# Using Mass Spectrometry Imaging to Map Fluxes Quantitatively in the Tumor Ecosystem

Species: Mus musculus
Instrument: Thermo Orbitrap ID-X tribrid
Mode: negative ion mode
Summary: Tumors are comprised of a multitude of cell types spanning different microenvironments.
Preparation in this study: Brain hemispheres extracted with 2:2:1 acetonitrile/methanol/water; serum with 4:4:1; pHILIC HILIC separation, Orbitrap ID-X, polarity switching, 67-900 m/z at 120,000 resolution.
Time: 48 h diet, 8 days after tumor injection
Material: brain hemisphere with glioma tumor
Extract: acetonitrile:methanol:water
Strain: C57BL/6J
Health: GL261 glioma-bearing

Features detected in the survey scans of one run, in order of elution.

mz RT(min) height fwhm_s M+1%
178.051 7.72 4.8e3 52 -
175.036 7.72 3.8e3 10 -
282.085 7.72 3.8e3 10 -
538.015 7.72 3.6e3 13 -
91.040 7.72 3.0e3 23 -
259.013 7.72 2.3e3 12 -
823.089 7.72 2.2e3 10 -
90.513 7.72 2.1e3 10 -
160.949 7.72 2.1e3 23 -
189.077 7.72 1.7e3 39 -
400.007 7.75 2.0e3 12 -
114.020 7.75 1.6e3 65 -
102.020 7.75 1.4e3 36 -
154.947 7.78 2.4e4 21 -
100.986 7.78 8.7e3 23 -
425.081 7.78 5.9e3 17 18
406.015 7.78 5.7e3 13 -
121.041 7.78 3.5e3 12 -
116.072 7.78 2.8e3 63 -
138.971 7.78 2.6e3 12 -
253.218 7.78 2.3e3 52 -
142.051 7.78 2.1e3 23 -
103.999 7.78 1.8e3 35 -
294.179 7.78 1.8e3 42 -
251.987 7.78 1.7e3 13 -
166.054 7.81 1.6e4 17 -
87.009 7.81 8.4e3 44 -
83.025 7.81 6.9e3 12 -
252.983 7.81 6.2e3 13 -
536.069 7.81 5.5e3 8 -
144.975 7.81 4.9e3 23 -
196.938 7.81 4.8e3 10 -
330.960 7.81 4.7e3 10 -
93.019 7.81 4.6e3 77 -
168.981 7.81 2.7e3 12 -
284.268 7.81 2.4e3 50 -
155.947 7.81 2.3e3 25 -
129.056 7.81 2.1e3 19 -
143.108 7.81 2.0e3 44 -
82.030 7.81 1.9e3 54 -
176.929 7.81 1.7e3 8 -
127.015 7.81 1.6e3 65 -
462.011 7.81 1.6e3 12 -
135.045 7.81 1.6e3 44 -
118.051 7.81 1.4e3 35 -
156.946 7.84 2.1e4 31 -
402.995 7.84 1.3e4 10 -
173.009 7.84 5.3e3 19 -
170.991 7.84 2.4e3 10 -
91.030 7.84 2.2e3 61 -
122.967 7.88 3.9e3 12 -
158.944 7.88 3.8e3 21 -
129.019 7.88 3.4e3 21 -
665.215 7.88 2.9e3 10 -
378.981 7.88 2.9e3 12 -
265.020 7.88 2.7e3 12 -
165.040 7.88 2.1e3 52 -
202.079 7.88 1.7e3 46 -
158.009 7.88 1.3e3 27 -
241.060 7.91 1.5e4 15 10
133.012 7.91 8.7e3 6 -
116.927 7.91 7.3e3 10 -
281.004 7.91 5.5e3 21 -
337.000 7.91 5.4e3 21 -
166.957 7.91 5.1e3 13 -
118.997 7.91 5.1e3 8 -
297.071 7.91 4.9e3 10 -
194.940 7.91 4.5e3 13 -
356.999 7.91 3.7e3 12 -
147.030 7.91 3.5e3 25 -
313.931 7.91 3.1e3 21 -
263.042 7.91 2.4e3 17 -
255.229 7.91 2.3e3 15 -
142.051 7.91 2.0e3 23 -
235.950 7.91 1.9e3 15 -
239.140 7.91 1.6e3 53 -
318.094 7.91 1.5e3 8 -
137.040 7.91 1.4e3 8 -
414.977 7.91 1.4e3 15 -
302.986 7.91 1.4e3 17 -
416.966 7.91 1.3e3 8 -
209.030 7.94 6.4e3 33 -
154.945 7.94 4.3e3 13 -
279.036 7.94 3.9e3 10 -
187.025 7.94 3.1e3 10 -
234.932 7.94 2.3e3 19 -
196.895 7.94 2.0e3 10 -
224.916 7.94 1.9e3 19 -
254.015 7.94 1.5e3 23 -
236.921 7.94 1.4e3 15 -
255.233 7.97 3.1e4 50 17
235.954 7.97 2.5e4 21 -
184.985 7.97 1.8e4 6 -
166.054 7.97 1.6e4 15 -
126.905 7.97 1.5e4 54 -
283.264 7.97 1.3e4 52 -
527.971 7.97 1.2e4 10 8
99.926 7.97 1.2e4 31 -
293.176 7.97 1.0e4 46 -
75.962 7.97 7.4e3 27 -
